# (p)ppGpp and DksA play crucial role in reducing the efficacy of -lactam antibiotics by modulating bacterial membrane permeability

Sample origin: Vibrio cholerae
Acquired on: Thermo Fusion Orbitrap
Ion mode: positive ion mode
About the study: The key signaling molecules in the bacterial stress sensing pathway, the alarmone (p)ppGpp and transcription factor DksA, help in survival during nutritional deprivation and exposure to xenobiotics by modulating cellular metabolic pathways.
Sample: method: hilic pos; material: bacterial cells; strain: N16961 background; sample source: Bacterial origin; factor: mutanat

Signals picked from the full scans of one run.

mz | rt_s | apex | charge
331.045 | 1096 | 4.4e3 | -
255.232 | 1098 | 1.2e4 | -
173.117 | 1100 | 4.8e3 | -
277.265 | 1102 | 2.2e4 | -
200.173 | 1102 | 8.5e3 | -
185.154 | 1102 | 7.7e3 | -
155.107 | 1102 | 6.5e3 | -
183.102 | 1102 | 6.1e3 | -
415.211 | 1102 | 4.7e3 | -
177.007 | 1103 | 1.4e4 | -
195.123 | 1103 | 7.6e3 | -
111.081 | 1103 | 6.4e3 | -
246.790 | 1103 | 4.9e3 | -
168.123 | 1105 | 5.3e3 | -
201.026 | 1105 | 5.2e3 | -
274.827 | 1105 | 4.3e3 | -
383.331 | 1105 | 4.2e3 | -
408.723 | 1107 | 5.4e3 | -
159.113 | 1109 | 8.2e3 | -
460.627 | 1109 | 4.2e3 | -
136.022 | 1110 | 2.6e4 | -
184.045 | 1110 | 1.6e4 | 1
234.243 | 1110 | 9.9e3 | -
81.070 | 1110 | 9.4e3 | -
138.938 | 1110 | 5.9e3 | -
163.039 | 1110 | 4.9e3 | -
217.107 | 1112 | 1.5e4 | -
151.112 | 1112 | 6.0e3 | -
153.127 | 1116 | 1.6e4 | -
195.123 | 1116 | 8.9e3 | -
221.154 | 1116 | 7.1e3 | -
125.071 | 1116 | 6.4e3 | -
483.076 | 1118 | 1.6e4 | -
376.788 | 1118 | 5.1e3 | -
74.060 | 1119 | 1.0e4 | -
221.138 | 1121 | 5.1e3 | -
558.585 | 1121 | 4.2e3 | -
200.023 | 1125 | 5.4e4 | -
86.060 | 1125 | 5.0e3 | -
181.122 | 1125 | 4.5e3 | -
289.141 | 1125 | 4.3e3 | -
136.076 | 1126 | 7.1e3 | -
213.185 | 1128 | 7.1e3 | -
157.134 | 1128 | 4.7e3 | -
203.081 | 1130 | 7.8e3 | -
185.117 | 1130 | 5.2e3 | -
294.178 | 1130 | 4.4e3 | -
345.087 | 1133 | 5.8e3 | -
190.107 | 1133 | 5.0e3 | -
610.633 | 1133 | 4.3e3 | -
197.154 | 1135 | 7.0e3 | -
466.149 | 1135 | 6.1e3 | -
229.144 | 1135 | 4.7e3 | -
139.050 | 1137 | 8.8e3 | -
248.781 | 1137 | 4.9e3 | -
123.055 | 1139 | 3.6e4 | -
158.997 | 1139 | 1.1e4 | -
116.071 | 1139 | 9.8e3 | -
115.087 | 1139 | 7.5e3 | -
200.128 | 1139 | 5.1e3 | -
177.112 | 1139 | 4.2e3 | -
195.123 | 1141 | 9.1e3 | -
203.086 | 1141 | 8.3e3 | -
169.122 | 1141 | 6.9e3 | -
172.851 | 1141 | 5.2e3 | -
157.086 | 1141 | 5.0e3 | -
162.076 | 1141 | 4.7e3 | -
450.616 | 1141 | 4.2e3 | -
410.720 | 1141 | 4.1e3 | -
334.865 | 1142 | 4.2e3 | -
175.133 | 1144 | 7.6e3 | -
263.249 | 1144 | 7.3e3 | -
137.046 | 1144 | 4.7e3 | -
217.050 | 1144 | 4.6e3 | -
302.869 | 1144 | 4.5e3 | -
320.840 | 1144 | 4.2e3 | -
226.159 | 1146 | 7.1e3 | -
173.117 | 1148 | 4.8e3 | -
116.107 | 1148 | 4.5e3 | -
266.839 | 1148 | 4.2e3 | -
199.206 | 1149 | 1.1e4 | -
75.055 | 1149 | 6.3e3 | -
229.143 | 1149 | 4.3e3 | -
151.097 | 1151 | 1.2e4 | -
100.076 | 1151 | 1.1e4 | -
132.066 | 1151 | 7.8e3 | -
315.212 | 1151 | 5.0e3 | -
270.885 | 1151 | 4.4e3 | -
684.565 | 1151 | 4.2e3 | -
195.123 | 1153 | 6.6e3 | -
102.055 | 1153 | 4.3e3 | -
297.217 | 1156 | 2.1e4 | 1
116.017 | 1156 | 1.0e4 | -
378.681 | 1156 | 5.5e3 | -
584.609 | 1156 | 4.8e3 | -
274.246 | 1156 | 4.6e3 | -
271.227 | 1160 | 1.2e4 | -
195.123 | 1160 | 8.9e3 | -
374.827 | 1160 | 5.1e3 | -
180.159 | 1162 | 8.6e3 | -
272.222 | 1162 | 8.3e3 | -
375.079 | 1164 | 1.3e4 | -
219.174 | 1164 | 4.7e3 | -
299.258 | 1165 | 1.8e4 | -
463.028 | 1165 | 1.4e4 | -
460.294 | 1165 | 1.1e4 | -
297.242 | 1165 | 8.2e3 | -
440.268 | 1165 | 8.1e3 | -
416.268 | 1165 | 6.1e3 | -
72.081 | 1165 | 6.0e3 | -
295.227 | 1165 | 5.6e3 | -
284.805 | 1165 | 4.4e3 | -
386.694 | 1165 | 4.4e3 | -
253.180 | 1165 | 4.4e3 | -
389.095 | 1167 | 3.5e4 | -
403.111 | 1167 | 3.4e4 | -
373.121 | 1167 | 1.4e4 | -
166.086 | 1167 | 1.2e4 | -
387.137 | 1167 | 1.0e4 | -
447.054 | 1167 | 7.8e3 | -
344.226 | 1167 | 7.3e3 | -
174.113 | 1167 | 4.5e3 | -
194.118 | 1169 | 3.8e4 | 1
264.253 | 1169 | 1.5e4 | -
167.107 | 1169 | 6.4e3 | -
186.160 | 1169 | 5.5e3 | -
248.781 | 1169 | 4.2e3 | -
131.082 | 1171 | 1.4e4 | -
289.237 | 1171 | 1.1e4 | -
212.165 | 1171 | 8.9e3 | -
332.280 | 1171 | 6.8e3 | -
158.096 | 1171 | 4.8e3 | -
332.162 | 1173 | 4.1e4 | 1
818.359 | 1173 | 2.5e4 | -
748.542 | 1173 | 1.1e4 | -
534.291 | 1173 | 5.5e3 | -
702.536 | 1174 | 4.9e4 | 1
644.494 | 1174 | 4.9e4 | 1
746.563 | 1174 | 3.4e4 | -
688.521 | 1174 | 3.4e4 | 1
528.411 | 1174 | 2.3e4 | -
572.437 | 1174 | 2.1e4 | -
732.547 | 1174 | 2.1e4 | 1
790.588 | 1174 | 2.0e4 | -
329.005 | 1174 | 2.0e4 | -
484.384 | 1174 | 1.9e4 | -
616.463 | 1174 | 1.9e4 | -
327.008 | 1174 | 1.8e4 | -
620.437 | 1174 | 1.7e4 | -
591.387 | 1174 | 1.7e4 | -
660.490 | 1174 | 1.6e4 | -
238.180 | 1174 | 1.6e4 | -
278.175 | 1174 | 1.6e4 | -
776.573 | 1174 | 1.5e4 | -
704.515 | 1174 | 1.3e4 | -
708.489 | 1174 | 1.1e4 | -
505.184 | 1174 | 1.0e4 | -
226.180 | 1174 | 9.6e3 | -
330.264 | 1174 | 9.2e3 | -
586.453 | 1174 | 8.9e3 | -
665.423 | 1174 | 7.6e3 | -
331.002 | 1174 | 5.0e3 | -
424.363 | 1176 | 5.5e4 | 1
628.500 | 1176 | 4.6e4 | 1
546.400 | 1176 | 3.5e4 | 1
590.426 | 1176 | 3.3e4 | -
672.526 | 1176 | 3.2e4 | 1
502.374 | 1176 | 3.1e4 | -
415.212 | 1176 | 2.5e4 | -
634.453 | 1176 | 2.4e4 | -
346.277 | 1176 | 2.3e4 | -
678.479 | 1176 | 2.1e4 | -
716.552 | 1176 | 2.0e4 | -
440.358 | 1176 | 1.9e4 | -
635.413 | 1176 | 1.6e4 | -
576.411 | 1176 | 1.5e4 | -
228.196 | 1176 | 1.4e4 | -
532.384 | 1176 | 1.4e4 | -
209.165 | 1176 | 1.3e4 | -
288.253 | 1176 | 1.3e4 | -
760.578 | 1176 | 1.3e4 | -
722.505 | 1176 | 1.3e4 | -
194.154 | 1176 | 1.2e4 | -
459.308 | 1176 | 1.2e4 | -
267.172 | 1176 | 1.2e4 | -
403.233 | 1176 | 1.2e4 | -
577.371 | 1176 | 1.1e4 | -
766.532 | 1176 | 1.1e4 | -
533.345 | 1176 | 1.1e4 | -
488.358 | 1176 | 1.0e4 | -
502.244 | 1176 | 1.0e4 | -
352.306 | 1176 | 9.5e3 | -
454.374 | 1176 | 9.2e3 | -
294.206 | 1176 | 9.2e3 | -
176.093 | 1176 | 8.3e3 | -
314.269 | 1176 | 8.3e3 | -
517.350 | 1176 | 7.8e3 | -
310.201 | 1176 | 7.3e3 | -
394.353 | 1178 | 5.6e4 | 1
293.175 | 1178 | 4.4e4 | 1
